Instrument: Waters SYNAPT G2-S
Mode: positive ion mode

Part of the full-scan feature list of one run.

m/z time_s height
172.8620 216 2.4e2
116.9642 216 2.4e2
229.1407 221 2.4e3
126.9714 221 1.8e3
189.0476 221 1.3e3
243.1199 221 6.6e2
214.9178 221 5.9e2
392.2040 221 4.2e2
141.0710 221 4.0e2
521.6480 221 3.3e2
230.8916 221 2.3e2
567.2965 224 1.4e3
164.0400 224 1.0e3
172.9768 224 7.7e2
217.8600 224 3.8e2
411.2013 224 2.8e2
538.2780 224 2.8e2
166.0899 229 1.8e3
232.1288 229 1.0e3
156.8897 229 9.4e2
279.8634 229 6.3e2
138.9636 229 5.0e2
391.2263 229 4.7e2
110.9601 229 2.8e2
275.8863 229 2.3e2
358.2215 233 1.5e3
269.9107 233 1.4e3
209.9430 233 6.7e2
124.0584 233 4.1e2
777.4194 233 4.1e2
109.9692 233 3.9e2
234.8655 233 2.7e2
554.2453 233 2.5e2
219.8974 233 1.8e2
191.9398 236 2.6e3
414.2854 236 6.8e2
512.2632 236 6.8e2
237.9379 236 5.4e2
188.9376 236 5.2e2
291.8592 236 4.9e2
287.9176 236 3.5e2
178.1223 236 3.1e2
806.5693 236 2.3e2
218.8672 236 2.1e2
414.2102 241 9.4e2
247.8911 241 5.6e2
221.1614 241 2.9e2
100.5105 241 2.5e2
101.9399 244 5.8e2
197.9084 244 5.6e2
568.2213 244 4.8e2
219.9284 244 4.0e2
282.2191 244 3.3e2
357.8378 244 3.0e2
373.7130 249 2.3e3
525.2848 249 1.7e3
210.1130 249 1.3e3
611.3214 249 1.3e3
554.2699 249 9.2e2
530.2748 249 8.7e2
138.9896 249 8.2e2
552.2557 249 7.7e2
222.9591 249 5.8e2
213.9212 249 4.8e2
137.9642 249 4.4e2
435.2513 249 3.4e2
118.0654 249 3.1e2
570.2362 249 3.0e2
110.0093 249 2.6e2
192.9215 249 1.8e2
613.3360 253 2.1e3
166.0887 253 1.2e3
554.2791 253 7.8e2
149.9077 253 6.3e2
101.9643 253 3.1e2
494.2557 253 2.7e2
309.9360 257 1.4e3
196.9118 257 9.0e2
125.9862 257 8.9e2
166.9585 257 4.7e2
381.0825 257 2.8e2
250.9540 257 2.6e2
177.1266 257 2.0e2
399.8000 257 1.7e2
755.6167 261 1.1e3
755.3636 261 9.4e2
102.0129 261 7.3e2
266.9142 261 5.6e2
755.1151 261 5.5e2
357.8420 261 5.0e2
331.8819 261 4.3e2
212.8817 261 2.5e2
154.9651 261 1.9e2
391.1922 264 2.3e3
307.8598 264 6.6e2
214.9185 264 5.0e2
270.9123 264 4.4e2
391.6923 264 4.1e2
119.0883 264 3.3e2
143.9812 264 3.1e2
189.9437 264 2.7e2
125.9714 264 2.4e2
190.9550 264 1.9e2
114.9711 269 1.4e3
257.1347 269 1.1e3
270.9072 269 7.4e2
124.9559 269 6.8e2
192.9305 269 5.7e2
149.9273 269 3.7e2
355.0742 269 2.7e2
218.8651 269 2.5e2
273.8899 269 2.3e2
248.9061 269 2.1e2
182.9328 269 2.0e2
194.1176 273 1.4e3
159.9564 273 4.7e2
234.8620 273 4.5e2
436.2254 273 3.8e2
275.8892 273 3.4e2
210.9394 273 3.1e2
144.9825 273 2.2e2
766.5304 273 2.1e2
221.1628 273 1.9e2
655.3477 277 1.1e3
193.9162 277 7.5e2
213.9219 277 6.6e2
308.8698 277 4.5e2
252.8969 277 3.2e2
145.9294 277 3.1e2
220.9331 277 2.9e2
174.9376 277 2.4e2
133.0854 281 1.6e3
569.3108 281 1.5e3
210.1155 281 1.1e3
166.0893 281 1.0e3
287.9195 281 5.6e2
255.1193 281 4.1e2
263.9037 281 2.4e2
303.8832 281 1.9e2
250.8993 286 2.3e3
514.2794 286 4.6e2
536.2615 286 4.1e2
207.9846 286 2.2e2
102.9544 289 4.1e2
104.1066 292 3.6e2
250.9566 292 3.3e2
168.9174 292 3.1e2
104.9563 292 2.9e2
546.2800 292 2.6e2
105.9630 292 2.1e2
317.8535 292 2.0e2
121.9578 292 2.0e2
169.9133 292 2.0e2
183.9218 292 1.9e2
226.1581 292 1.5e2
290.8574 297 1.6e3
184.8849 297 1.2e3
149.9063 297 9.8e2
214.9160 297 4.2e2
116.9749 297 3.8e2
169.9322 297 3.6e2
385.8354 297 2.5e2
104.0082 297 2.5e2
159.1163 297 2.5e2
110.9760 297 2.5e2
117.9597 301 9.9e2
201.8865 301 5.8e2
288.9190 301 4.0e2
225.9098 301 3.1e2
149.0233 301 2.6e2
140.9705 301 2.5e2
100.5098 301 2.4e2
142.9662 305 1.3e3
185.9277 305 5.7e2
189.9456 305 3.1e2
176.9336 305 2.0e2
460.2468 309 9.0e2
152.9219 309 4.0e2
313.8811 309 3.4e2
288.8622 309 2.9e2
139.9631 309 2.7e2
158.9612 314 1.7e3
141.9585 314 1.5e3
286.9202 314 1.4e3
161.0965 314 8.6e2
188.9370 314 7.1e2
699.3767 314 5.6e2
213.8885 314 4.7e2
457.2018 314 4.4e2
193.1309 314 4.1e2
133.0643 314 3.8e2
207.0981 314 2.9e2
255.8776 314 2.7e2
570.2769 314 2.4e2
100.9317 314 2.2e2
613.3354 317 1.1e3
150.9157 317 7.0e2
266.9150 317 5.6e2
177.9020 317 4.5e2
237.9351 317 4.4e2
128.9709 317 3.9e2
310.9352 317 3.1e2
131.9701 317 2.7e2
115.9789 317 2.1e2
214.8972 317 1.5e2
117.9347 321 1.6e3
133.0855 321 1.4e3
210.1143 321 1.2e3
262.8561 321 5.3e2
193.9492 321 2.7e2
227.8834 325 9.2e2
143.9591 325 3.4e2
192.9223 325 2.4e2
279.8691 325 2.3e2
211.9235 325 1.3e2
135.9918 329 7.3e2
209.9407 329 7.0e2
197.9153 329 7.0e2
242.8913 329 4.4e2
381.0732 329 2.4e2
236.9382 334 2.4e3
181.9324 334 1.5e3
223.9065 334 7.9e2
133.9117 334 4.4e2
275.8876 334 3.8e2
210.9434 334 2.2e2
755.6132 337 2.2e3
755.1203 337 1.1e3
251.8988 337 5.4e2
357.8442 337 5.4e2
215.8887 337 4.6e2
124.0585 337 3.7e2
243.8972 337 3.7e2
282.2221 337 3.2e2
285.8810 337 3.2e2
126.9716 342 1.9e3
755.3753 342 6.2e2
103.9555 342 5.7e2
140.9962 342 3.3e2
191.9324 345 9.2e2
567.1884 345 8.4e2
138.9906 345 7.1e2
241.8833 345 4.8e2
385.8387 345 3.8e2
252.8973 345 2.9e2
331.2087 349 1.4e3
261.1296 349 5.0e2
196.8862 349 4.7e2
119.0860 349 3.0e2
273.1661 357 1.0e3
613.3357 362 1.4e3
133.0858 366 2.5e3
177.1115 366 2.2e3
254.1422 366 2.1e3
701.3874 366 1.7e3
787.4282 366 1.6e3
847.4489 366 1.6e3
210.1148 366 1.3e3
221.1376 370 1.7e3
232.1286 370 1.5e3
276.1543 370 1.3e3
243.1498 370 1.1e3
569.3104 370 1.0e3
450.2357 374 1.4e3
100.9568 378 2.2e3
703.5709 383 2.6e3
778.5305 383 1.6e3
830.5633 386 2.6e3
602.5184 391 1.5e3
177.1270 395 2.7e3
772.5767 395 2.6e3
168.0806 395 2.3e3
163.1117 395 2.1e3
189.1269 395 2.1e3
249.1631 395 2.1e3
145.0641 395 1.5e3
171.1492 395 1.0e3
500.2490 400 2.4e3
836.6080 400 1.8e3
731.6003 400 1.7e3
754.5340 400 1.5e3
624.5038 400 1.5e3
745.5493 400 1.1e3
814.5306 408 2.2e3
629.5375 408 1.3e3
506.3552 408 1.3e3
441.2973 413 2.4e3
375.2127 416 2.6e3
417.2227 416 2.2e3
786.4997 416 1.8e3
395.2390 416 1.7e3
462.3188 416 1.6e3
321.1664 416 1.2e3
369.2402 421 2.6e3
351.2300 421 1.9e3
277.5967 425 2.4e3
259.6145 425 2.2e3
285.1082 430 1.8e3
538.1906 430 1.8e3
355.1765 430 1.4e3
429.1705 430 1.4e3
263.1320 434 1.9e3
407.2928 434 1.7e3
409.2175 434 1.2e3
191.1425 437 2.7e3
281.1895 437 2.7e3
149.1323 437 2.7e3
255.1736 437 2.5e3
176.0616 437 2.4e3
191.0850 437 2.3e3
163.1118 437 2.3e3
221.1321 437 2.2e3
279.2093 437 2.2e3
267.1735 437 2.2e3
107.0855 437 2.0e3
196.1233 437 2.0e3
269.1892 437 2.0e3
281.2256 437 1.8e3
163.1479 437 1.6e3
382.2025 437 1.5e3
219.1376 437 1.5e3
328.1558 437 1.3e3
340.1559 437 1.3e3
812.8894 442 2.7e3
556.2022 442 2.6e3
168.0926 442 2.5e3
534.3250 442 1.4e3
537.2380 442 1.4e3
544.1785 442 1.1e3
808.4137 442 9.0e2
421.3078 446 2.7e3
476.2808 446 2.5e3
265.1792 446 2.1e3
569.3085 446 1.9e3
271.2051 446 1.7e3
401.2294 451 2.7e3
289.1775 451 2.0e3
237.1476 451 1.5e3
109.1012 455 1.8e3
454.3018 455 1.3e3
828.5464 460 2.6e3
528.2699 460 1.3e3
343.1896 460 1.2e3
357.2026 460 1.0e3
189.1636 464 2.5e3
381.3131 464 2.5e3
579.2667 464 2.3e3
497.3208 464 2.3e3
506.2867 464 2.0e3
293.1720 464 1.9e3
555.2916 464 1.8e3
556.2244 464 1.4e3
141.9832 467 2.6e3
439.2809 467 1.5e3
403.7517 467 1.2e3
667.2811 467 1.0e3
315.1922 472 2.4e3
625.3194 472 1.7e3
581.3057 472 1.5e3
331.1866 472 1.2e3
478.2949 476 2.1e3
393.2769 476 1.7e3
449.3230 476 1.5e3
423.2867 476 1.4e3
624.4992 476 1.4e3
647.3329 476 9.9e2
625.3574 476 8.8e2
481.2961 481 1.9e3
639.2836 481 1.5e3
277.1768 481 1.5e3
653.5442 481 1.3e3
117.9595 481 1.1e3
763.5048 481 1.0e3
361.1612 481 9.6e2
660.2568 481 9.6e2
557.2258 481 7.2e2
321.2058 481 6.3e2
459.3428 484 2.2e3
123.1168 484 1.7e3
467.2776 484 1.6e3
423.3230 484 1.5e3
365.3194 484 1.3e3
487.2673 484 9.8e2
412.3267 484 8.0e2
665.2614 489 2.0e3
623.3470 489 2.0e3
592.2611 489 2.0e3
622.3033 489 1.5e3
363.2484 489 9.5e2
772.5744 489 8.7e2
646.3332 493 1.2e3
657.2497 493 9.8e2
724.5229 493 7.4e2
610.3296 493 6.7e2
140.0681 497 2.4e3
429.3321 497 1.7e3
303.1921 497 1.2e3
545.2684 502 2.4e3
401.1923 502 2.2e3
659.2528 502 2.1e3
